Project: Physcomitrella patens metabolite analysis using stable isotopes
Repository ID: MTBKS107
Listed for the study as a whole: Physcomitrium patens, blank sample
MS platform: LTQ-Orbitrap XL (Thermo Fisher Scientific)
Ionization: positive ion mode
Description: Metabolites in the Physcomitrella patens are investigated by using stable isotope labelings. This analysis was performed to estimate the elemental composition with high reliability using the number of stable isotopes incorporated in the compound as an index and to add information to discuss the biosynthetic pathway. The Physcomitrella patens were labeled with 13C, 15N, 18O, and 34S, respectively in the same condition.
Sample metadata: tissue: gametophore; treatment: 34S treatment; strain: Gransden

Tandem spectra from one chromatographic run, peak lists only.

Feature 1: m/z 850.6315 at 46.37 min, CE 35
strong (>30%): 337.3246 338.2981 339.3004 340.3418 643.4932 644.5646 645.4361
medium (5-30%): 625.4641 626.5526 642.4758

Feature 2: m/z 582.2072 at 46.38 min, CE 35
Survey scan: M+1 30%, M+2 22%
strong (>30%): 370.9423
medium (5-30%): 355.1028 518.8307
weak (<5%): 207.0842 223.0607 281.1425 297.0024 444.9588 536.3823

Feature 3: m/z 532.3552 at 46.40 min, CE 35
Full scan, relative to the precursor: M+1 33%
strong (>30%): 431.1901 487.1738
medium (5-30%): 432.1649 488.1704
weak (<5%): 375.1761 376.3660

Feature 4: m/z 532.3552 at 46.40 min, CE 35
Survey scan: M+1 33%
strong (>30%): 432.2006 487.6649 488.2888
medium (5-30%): 376.2601 431.2080
weak (<5%): 375.2013

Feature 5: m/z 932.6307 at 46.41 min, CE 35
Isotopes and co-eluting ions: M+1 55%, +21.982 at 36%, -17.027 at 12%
strong (>30%): 335.2881 573.5389 591.3035
medium (5-30%): 313.2948 592.0462 653.3148 681.2761 713.6387 735.0334 914.3761

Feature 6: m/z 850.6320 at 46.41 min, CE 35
strong (>30%): 337.3321 338.2950 339.3746 643.5933 644.4911 645.5743
medium (5-30%): 625.4976 626.4543 627.5470 642.7147

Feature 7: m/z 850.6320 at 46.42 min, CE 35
strong (>30%): 337.2801 338.3188 339.3431 642.5225 643.4938 644.4807
medium (5-30%): 340.4120 624.3233 625.5637 626.4908

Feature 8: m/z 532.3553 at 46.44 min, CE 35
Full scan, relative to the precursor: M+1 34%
strong (>30%): 431.1916 487.1602
medium (5-30%): 375.2301 432.1963 488.1711
weak (<5%): 376.2895

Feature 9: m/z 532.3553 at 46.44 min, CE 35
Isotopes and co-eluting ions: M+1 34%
strong (>30%): 432.1594 488.1686
medium (5-30%): 431.1658 487.3215
weak (<5%): 375.2339 376.1726

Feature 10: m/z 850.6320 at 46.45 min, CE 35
strong (>30%): 337.3014 338.2722 339.3752 340.3392 643.6020 644.5850 645.4872
medium (5-30%): 626.5362 627.5815 642.6448

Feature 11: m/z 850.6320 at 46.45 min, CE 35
strong (>30%): 337.3426 338.3702 339.2792 642.6321 643.5289 644.5366
medium (5-30%): 340.4218 624.5448 625.4894 626.5588

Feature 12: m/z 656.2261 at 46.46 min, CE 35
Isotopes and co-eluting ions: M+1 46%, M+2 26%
strong (>30%): 355.0333 370.9700 444.9315
medium (5-30%): 207.0836 223.1085 267.1235 281.1301 429.1651 592.0920 592.8614

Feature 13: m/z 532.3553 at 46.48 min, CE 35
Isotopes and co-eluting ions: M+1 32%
strong (>30%): 431.1394 487.1674
medium (5-30%): 375.2014 432.1254 488.2632
weak (<5%): 376.2435

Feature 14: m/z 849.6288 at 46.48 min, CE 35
strong (>30%): 337.3788 338.3436 339.3394 625.4569 642.6555 643.5568 644.5911
medium (5-30%): 624.3668 626.5034 641.4748

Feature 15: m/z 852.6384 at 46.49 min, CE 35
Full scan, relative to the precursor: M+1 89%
strong (>30%): 337.2650 338.2783 339.3326 340.3380 643.5259 644.4633 645.5190
medium (5-30%): 626.4934 627.5978 642.5838

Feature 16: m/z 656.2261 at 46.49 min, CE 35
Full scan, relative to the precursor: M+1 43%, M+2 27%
strong (>30%): 355.1454 370.9712 444.8893
medium (5-30%): 207.1153 223.1327 267.0793 281.1904 428.9147 592.5142 637.4045

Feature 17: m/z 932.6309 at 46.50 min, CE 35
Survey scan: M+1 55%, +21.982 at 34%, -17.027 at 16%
strong (>30%): 313.2075 573.4817 591.2570 869.3365
medium (5-30%): 590.4869 681.3432 752.2681 851.0613 868.4289 886.4597

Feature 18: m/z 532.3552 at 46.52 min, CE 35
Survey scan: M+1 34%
strong (>30%): 431.1978 487.1797
medium (5-30%): 432.2179 488.1884
weak (<5%): 375.1888 376.2352

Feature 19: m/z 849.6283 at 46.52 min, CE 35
strong (>30%): 337.3175 338.3158 339.3726 642.4907 643.5187 644.4645
medium (5-30%): 551.5566 624.4846 625.5700 626.5266

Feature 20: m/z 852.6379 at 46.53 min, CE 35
strong (>30%): 338.4053 339.3644 340.3458 643.6578 644.4940 645.5468
medium (5-30%): 289.3620 626.4495 627.4915 642.5797

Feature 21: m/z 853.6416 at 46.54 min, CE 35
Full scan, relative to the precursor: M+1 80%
strong (>30%): 337.3699 338.4138 339.3120 340.3647 627.5839 644.5610 645.5696 646.5969
medium (5-30%): 341.3990 643.8718

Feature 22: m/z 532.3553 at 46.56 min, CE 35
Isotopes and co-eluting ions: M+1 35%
strong (>30%): 431.1888 487.1607
medium (5-30%): 432.1790 488.1729
weak (<5%): 375.1993 376.3309

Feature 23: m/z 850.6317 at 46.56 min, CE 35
strong (>30%): 337.3577 338.2972 339.3334 340.3620 643.5211 644.4613 645.4776
medium (5-30%): 626.6094 627.5834 642.6693

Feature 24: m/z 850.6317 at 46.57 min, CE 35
strong (>30%): 337.1966 338.3314 339.3337 642.6558 643.5056 644.5046
medium (5-30%): 340.3661 362.3888 625.5112 626.5757

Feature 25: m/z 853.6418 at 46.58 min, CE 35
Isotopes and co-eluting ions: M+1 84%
strong (>30%): 338.3109 339.3368 340.4008 627.6245 644.4993 645.4700 646.3963
medium (5-30%): 337.2592 341.3100 626.6188

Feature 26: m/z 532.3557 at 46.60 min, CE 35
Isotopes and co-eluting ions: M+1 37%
strong (>30%): 431.1583 487.1248
medium (5-30%): 375.2244 432.2656 488.1757
weak (<5%): 376.3131

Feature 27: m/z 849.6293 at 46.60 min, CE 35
strong (>30%): 337.3044 338.2694 339.3195 625.5610 642.5745 643.5062 644.4780
medium (5-30%): 287.3062 626.5731 641.7966

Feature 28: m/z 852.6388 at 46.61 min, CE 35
strong (>30%): 337.3326 338.3366 339.2987 340.3091 643.4357 644.5212 645.5402
medium (5-30%): 626.6292 627.5514 642.7437

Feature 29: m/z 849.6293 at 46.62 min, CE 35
strong (>30%): 337.3113 338.2691 339.3604 641.5933 642.4869 643.6107
medium (5-30%): 362.3539 624.3231 625.5073 791.5682

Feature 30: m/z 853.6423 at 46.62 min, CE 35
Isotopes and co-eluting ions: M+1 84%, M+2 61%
strong (>30%): 337.4028 338.3425 339.2928 340.3668 627.6104 643.6251 644.6293 645.5843 646.6008
medium (5-30%): 626.4743
